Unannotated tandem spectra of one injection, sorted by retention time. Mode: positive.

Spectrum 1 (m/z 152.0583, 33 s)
# >25%
89.0604 152.0568
# <25%
90.0623 98.9904 100.0753 104.0310 107.0786 110.0353 121.1046 131.0355 133.0835 135.0274 136.0359 139.0354

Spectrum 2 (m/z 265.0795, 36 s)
# >25%
152.0572 200.1257 228.1237 246.1338
# <25%
84.0138 84.0792 131.0576 135.0453 139.0258 141.1110 144.0487 147.0773 149.0282 161.0763 168.9207 172.0559 174.1030 182.1084 207.0514 218.1365 219.1367 226.0620 229.1249 238.0345 238.9618 247.1047 247.1389 248.0514

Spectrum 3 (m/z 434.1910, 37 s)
# >25%
434.1886
# <25%
110.0652 156.1571 169.0951 173.0751 183.0936 183.9874 201.0706 214.1026 215.0090 215.0893 219.1353 235.1022 239.0843 245.0585 245.1295 246.1806 261.0372 269.0182 275.1119 285.8496 289.1385 300.0325 337.2166 374.1104 375.1346 416.1514 432.1687

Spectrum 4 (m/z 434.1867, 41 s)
# >25%
434.1873
# <25%
127.0864 129.1385 181.0567 184.1180 217.0825 217.1573 220.1035 220.1425 236.0875 240.1671 258.0886 260.1425 269.2005 270.2703 272.1375 284.1484 284.2610 306.1322 346.0959 349.0447 374.1666 390.0261 392.1759 415.1634 416.1688 417.1599 432.2253

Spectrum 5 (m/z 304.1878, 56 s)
# >25%
152.0698 251.1743 275.9880 286.2161
# <25%
86.0962 110.0617 136.0544 137.9638 140.0324 152.0228 153.0786 157.1321 161.0337 164.9850 172.0688 174.1543 186.0714 187.1410 190.0016 202.0771 233.1522 235.1643 260.0602 274.8625 276.0767 287.1971 288.1538 293.9955

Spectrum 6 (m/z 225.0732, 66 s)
# >25%
225.0721
# <25%
86.0968 87.0455 93.0718 120.0844 152.0636 161.9698 177.9762 182.0277 184.9588 190.1199 201.0043 207.1966 212.1569

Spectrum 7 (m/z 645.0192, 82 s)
# >25%
212.8990 218.9622 262.9449 271.9387 305.0448 365.0985 367.9881 386.1277 414.0116 431.0299 463.1858 471.0714 490.0138 499.0706 532.6965 547.0965 547.9915 552.9899 580.4641 606.0121 624.7682 643.2489 645.0113

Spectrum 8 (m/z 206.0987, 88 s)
# >25%
118.0674 146.0578 188.0679
# <25%
84.9583 107.0878 117.0727 123.0383 130.0646 132.0748 142.0650 143.0716 144.0454 144.0802 147.0625 159.0915 170.0573 178.9817 188.0280 189.0743 190.0727 197.0700

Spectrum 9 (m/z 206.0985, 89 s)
# >25%
118.0636 146.0589 159.0910 188.0717
# <25%
115.0529 117.0693 132.0804 133.0810 137.0739 142.0639 143.0692 144.0801 155.9698 170.0558 181.9487 188.0299 189.0684

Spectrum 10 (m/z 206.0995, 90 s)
# >25%
146.0595 188.0695
# <25%
115.0535 118.0659 119.0725 127.0505 132.0825 142.0703 143.0701 144.0464 144.0805 147.0550 159.0905 160.0763 168.0194 169.0318 169.1218 170.0569 179.0176 181.0389 181.9511 182.0606 185.0110 186.9523 188.2049 189.0727 190.0691 206.0999

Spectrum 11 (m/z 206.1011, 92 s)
# >25%
146.0592 188.0697
# <25%
77.0395 115.0580 115.9938 118.0640 131.0704 132.0797 142.0473 142.1132 143.0702 144.0779 145.0853 146.0347 147.0575 149.1323 152.9863 155.0657 159.0872 160.0936 170.0600 179.9871 181.1913 188.0297 189.0731 192.0720 202.9957 206.1006

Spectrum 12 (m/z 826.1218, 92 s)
# >25%
188.0723 205.0949 622.0280
# <25%
132.0717 146.0562 192.0640 219.9421 226.8764 227.0820 289.9410 313.9373 317.9388 326.0163 334.0166 350.0052 377.2575 381.9970 458.9471 461.9286 480.0195 533.8976 537.2475 558.0203 601.3290 623.0289 624.0275 705.8478 747.9863

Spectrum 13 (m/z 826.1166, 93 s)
# >25%
205.0934 622.0288
# <25%
146.0587 188.0713 210.1569 249.0312 288.2023 289.9413 326.0296 331.9591 342.9763 350.9829 381.9648 411.9847 418.1623 454.0032 477.9943 538.8640 539.9992 577.4609 582.0053 621.2456 623.0277 625.0334 648.0267 663.2731 753.0637 762.1146

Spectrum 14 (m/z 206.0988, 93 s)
# >25%
146.0614 188.0699
# <25%
116.0477 117.0555 117.9133 118.0652 122.0838 127.0537 130.0635 132.0796 133.0771 134.9925 142.0636 143.0695 144.0801 145.0873 146.0379 147.0653 159.0960 165.0581 170.0604 171.0323 172.0682 188.1273 188.1721 189.0709 190.0878 206.0990

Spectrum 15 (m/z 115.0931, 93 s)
# >25%
74.9319 90.9484 92.9451 115.0933

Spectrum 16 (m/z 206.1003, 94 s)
# >25%
146.0585 188.0689
# <25%
115.0529 117.0554 118.0643 119.0645 128.9456 130.0620 131.0858 132.0789 135.1244 142.0601 143.0709 144.0443 144.0814 145.0862 147.0659 149.1341 150.0625 159.0898 160.0752 170.0590 172.0643 181.0139 189.0696 190.0809 197.0654 199.9934

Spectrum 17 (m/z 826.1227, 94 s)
# >25%
188.0694 205.0987 622.0252 623.0334
# <25%
115.0741 170.0546 182.9722 189.0824 204.9743 207.0849 245.9365 246.9296 247.9328 289.9455 331.9546 352.9407 378.7227 391.9811 413.9797 435.1091 458.9238 462.0203 475.9863 477.9921 527.4219 558.0269 624.6370 735.2219

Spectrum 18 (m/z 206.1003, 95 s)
# >25%
146.0589 188.0698
# <25%
107.0874 117.0622 118.0646 119.0690 129.0830 130.0660 132.0434 132.0792 133.0884 134.0611 142.0616 143.0722 144.0793 145.0825 147.0632 159.0907 160.0755 170.0391 170.0608 171.0632 181.0803 189.0717 190.0746 206.0972

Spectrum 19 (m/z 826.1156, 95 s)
# >25%
205.0944 622.0295
# <25%
170.0651 188.0681 206.0993 225.1404 245.9396 255.0077 268.1339 268.9720 391.9719 417.9158 447.2797 475.9799 477.9726 478.1555 498.9724 504.5189 540.0114 607.4948 623.0273 624.0250 659.6595 668.0151 719.6141 757.3204 757.4414 758.6749

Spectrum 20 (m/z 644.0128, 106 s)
# >25%
644.0082
# <25%
167.1034 210.0437 213.0880 275.1355 309.0793 322.0217 346.1872 355.8629 379.0191 423.1377 437.9716 467.0494 517.9917 523.8990 526.2010 549.0920 572.7246 622.0185

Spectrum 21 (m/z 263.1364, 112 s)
# >25%
261.1301 263.1350
# <25%
80.9855 160.0726 175.0335 182.1136 185.0757 216.0854 216.1121 222.1270 223.0522 245.0948 252.9403 255.0818 258.1476 258.9176 260.2478 260.9487

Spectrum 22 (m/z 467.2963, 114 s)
# >25%
229.1543 231.1655
# <25%
111.0411 116.0713 159.0748 181.0037 189.0777 196.0953 215.0341 215.0837 219.0279 230.1588 232.1694 234.1319 252.0999 265.2288 275.0918 285.1808 306.9939 318.0938 332.0013 343.0216 356.1603 379.0233 379.2015 402.9446 435.6588 447.1846

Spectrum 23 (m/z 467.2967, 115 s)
# >25%
116.0701 229.1529
# <25%
117.0742 153.0489 165.0507 169.0710 175.9965 184.9430 201.0451 213.1300 218.1413 230.1507 231.0921 231.1737 247.0540 263.1183 273.0915 293.1299 295.1044 307.9508 312.1228 360.0340 420.2209 423.0593 423.7726 446.9715 450.1080 465.1930

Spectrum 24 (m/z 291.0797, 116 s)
# >25%
289.0877 291.0812
# <25%
80.0490 128.0658 130.0862 131.0882 132.1003 149.0597 162.0918 163.9585 217.1286 220.1141 221.0607 226.1126 228.2024 231.0797 231.1129 239.0526 241.0066 244.1399 247.0764 249.0299 252.9594 264.1672 265.0970 273.1490 287.1537 289.1424

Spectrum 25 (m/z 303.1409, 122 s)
# >25%
303.1376
# <25%
105.0701 113.0647 114.0664 115.0644 119.0528 136.0389 146.0573 158.1172 185.1657 188.9144 199.1799 218.9889 227.1056 227.1779 229.0991 245.0327 257.0677 260.9000 262.0495 275.0507 284.1402 284.1792 284.3369 288.8049 301.0775 301.1630 301.2086

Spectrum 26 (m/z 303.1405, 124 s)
# >25%
303.1395
# <25%
81.0355 86.0972 114.0674 123.0451 129.1026 136.0781 138.0491 142.0955 148.0449 154.0667 165.0013 172.1112 199.1824 209.0889 215.0963 227.1685 243.0244 247.1521 256.0641 265.8941 279.9849 282.0680 285.1217 289.1054 292.9200 301.1134 301.1583

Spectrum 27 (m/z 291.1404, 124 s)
# >25%
259.1136 291.1429
# <25%
80.0517 87.0892 98.1012 125.0217 130.0848 144.0630 156.0084 174.0489 183.9648 187.0396 198.0518 214.0857 230.7888 231.1241 234.0866 236.1255 236.2287 256.1069 260.1205 265.8060 273.9988 274.0950 275.0563 280.1215 282.1262 289.1793

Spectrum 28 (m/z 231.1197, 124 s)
# >25%
231.1198
# <25%
84.0867 86.0943 119.0667 125.0972 126.0570 132.1015 140.0794 141.0973 148.0674 150.0537 157.1740 158.0957 170.0524 172.9869 185.1603 188.1046 191.0571 199.0305 202.0594 214.0817

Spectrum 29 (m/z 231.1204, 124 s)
# >25%
231.1178
# <25%
83.0263 86.0972 96.0477 116.0682 125.0962 148.0278 163.9379 164.0807 171.1380 177.0159 181.0991 186.0885 193.1292 202.1397 213.1710 213.2006 214.0639 215.1340

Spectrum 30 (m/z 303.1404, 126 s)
# >25%
303.1401
# <25%
76.0206 86.0953 148.1134 152.0725 158.1178 159.0787 184.0786 189.1165 195.0021 198.0849 199.1783 211.9302 225.0710 226.1208 227.1387 227.1751 229.1605 237.0080 246.1282 250.1466 260.1150 279.9960 287.0524 290.0937 291.0504 300.0134 301.1109

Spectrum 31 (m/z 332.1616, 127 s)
# >25%
101.0043 116.0686 120.0803 122.0363 123.0451 127.0369 133.0910 150.0355 165.0505 168.0667 170.0920 173.0936 179.0131 187.1382 188.1218 190.1039 199.1805 208.0644 229.1528 231.1464 257.1257 261.0973 267.9538 286.0010 286.0995 291.1382 301.1562 310.0153

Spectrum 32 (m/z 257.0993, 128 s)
# >25%
257.0982
# <25%
113.0774 127.0788 130.0649 139.0285 139.0684 141.1132 146.0776 154.0366 165.0552 184.1121 192.0625 222.0770 236.0759 239.1458 250.9160 252.9368

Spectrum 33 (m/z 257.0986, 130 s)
# >25%
257.0981
# <25%
84.0801 98.0559 107.0844 125.0585 133.0834 140.0754 165.0974 180.0451 181.0873 182.0925 185.1668 192.0367 194.0472 210.0926 211.1542 213.0397 239.1484 240.1480 241.1457 243.9755 245.0991 247.7815 253.1010

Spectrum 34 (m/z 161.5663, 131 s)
# >25%
113.0353 126.0439 135.0512 139.0512 148.0576
# <25%
100.1016 100.9920 104.0294 113.0856 114.0313 118.9996 120.0811 121.0053 124.9874 125.9337 140.0509 143.0054 145.0181 147.0530 147.0898 158.1716 159.0328

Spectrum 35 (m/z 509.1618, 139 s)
# >25%
509.1649
# <25%
110.0705 115.0063 132.0546 133.0846 148.0913 172.0815 208.0655 213.1216 215.9251 266.0960 283.1183 287.1336 322.9765 325.2502 328.2258 334.1886 349.1797 371.6748 383.1154 391.0423 394.1756 416.8537 429.1772 496.1957 506.3004 507.1906 507.2339

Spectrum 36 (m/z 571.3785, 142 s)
# >25%
86.0969 245.1863 327.1996
# <25%
87.0926 89.0620 133.0851 134.0869 143.0640 159.0428 187.0655 190.0508 199.1758 200.0912 205.0603 217.1194 224.9376 245.1207 246.1068 246.1866 247.1882 278.1008 279.1125 321.1418 328.1971 365.1511 384.1385 423.0391 553.2544

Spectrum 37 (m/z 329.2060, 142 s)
# >25%
89.0597 133.0854 177.1114 327.2002
# <25%
87.0443 90.0632 91.0751 107.0705 131.0698 134.0888 151.0967 178.1145 195.1218 221.1366 222.1401 239.1475 240.1508 265.1639 283.1742 284.1784 309.1915 329.2062

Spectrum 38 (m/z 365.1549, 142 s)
# >25%
363.1616 365.1556
# <25%
233.0694 277.0999 305.1574 306.1568

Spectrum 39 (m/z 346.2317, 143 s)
# >25%
89.0596 133.0852 327.2004 328.2042
# <25%
90.0635 107.0711 134.0891 161.0655 177.1112 178.1139 183.0776 195.1202 221.1368 239.1482 265.1602 283.1741 329.2061 344.2274

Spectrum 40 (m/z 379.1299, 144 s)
# >25%
377.1418 379.1305
# <25%
136.0795 143.1189 163.0274 177.0466 195.0510 201.1214 221.0685 231.0960 233.0694 234.0593 251.0744 261.1267 265.0945 267.0685 277.0952 279.0591 282.1723 297.1765 319.1422 321.1265 323.2077 337.0857 343.1143 355.1985 361.1204 377.0634

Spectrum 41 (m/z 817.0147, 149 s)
# >25%
419.0027 421.0005 422.9982
# <25%
127.0391 163.0144 220.0088 221.0199 223.0147 238.9847 239.9866 240.9798 272.9547 308.9958 326.9843 327.9861 345.9943 416.0003 416.9929 417.1132 417.1732 417.9873 420.0013 422.0044 424.0019 430.2483 470.9589 472.9358 490.9538

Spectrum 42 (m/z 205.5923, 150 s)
# >25%
161.0636 163.0265 183.0772
# <25%
89.0607 115.0092 117.0381 125.9902 126.0434 133.0482 135.0491 139.0508 145.0180 146.1541 148.0552 152.0564 160.0504 160.9270 162.0607 174.0693 181.0354 183.0275 189.0417

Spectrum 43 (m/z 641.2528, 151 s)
# >25%
371.2268
# <25%
89.0597 133.0855 134.0907 156.0109 177.1111 221.1359 271.0300 272.0360 273.0270 283.1771 327.2020 372.2296 373.2312

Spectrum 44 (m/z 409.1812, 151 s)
# >25%
407.1884 409.1824
# <25%
349.1834 350.1850

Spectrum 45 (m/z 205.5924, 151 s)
# >25%
161.0642 183.0772
# <25%
100.9936 117.0368 126.0421 135.0515 137.0131 139.0520 145.0171 147.0280 148.0564 150.0245 160.0586 161.0232 163.0269 164.1553 174.9754 181.0383 183.0434 184.0792 189.0442 194.0136 203.0172

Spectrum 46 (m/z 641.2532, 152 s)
# >25%
133.0859 371.2267
# <25%
89.0595 90.0623 107.0704 134.0906 156.0113 177.1117 221.1361 239.1476 271.0314 272.0317 273.0268 283.1697 327.2029 372.2312 373.2322 639.2319

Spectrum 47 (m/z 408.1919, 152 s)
# >25%
349.1831 408.1919
# <25%
350.1864

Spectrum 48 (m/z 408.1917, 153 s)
# >25%
349.1812 408.1909
# <25%
350.1862

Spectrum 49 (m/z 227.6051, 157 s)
# >25%
139.0506 161.0660 183.0777 205.0912 207.0522
# <25%
119.0008 126.0438 145.0169 148.0581 161.0427 162.0644 163.0275 174.0730 181.0373 183.0531 189.0439 196.0870 205.0423 206.0948 209.1170 225.0630

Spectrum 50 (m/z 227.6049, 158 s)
# >25%
161.0641 163.0283 183.0768 205.0906 207.0538
# <25%
89.0602 100.9888 126.0443 139.0504 145.0177 148.0577 161.0044 170.8800 174.0732 181.0386 189.0410 190.0448 193.0645 196.0898 206.0940 209.1154 218.0999 225.0639

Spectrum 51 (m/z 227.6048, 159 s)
# >25%
161.0638 183.0787 205.0899 207.0535
# <25%
89.0632 100.9926 119.0899 126.0447 127.0070 134.0438 139.0501 145.0164 148.0569 153.0654 160.0558 163.0250 166.0328 181.0373 184.0837 189.0422 190.0426 196.0849 203.0131 204.0759 206.0848 208.0612 209.1162 225.0631

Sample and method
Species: Homo sapiens
Mass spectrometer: maXis impact HD
Method: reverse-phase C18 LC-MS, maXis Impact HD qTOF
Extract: 90% ethanol-water
Material: stool (fecal swab)
Title: American Gut Phase 1 - Metabolomics
Keywords: human, stool, fecal, metabolome
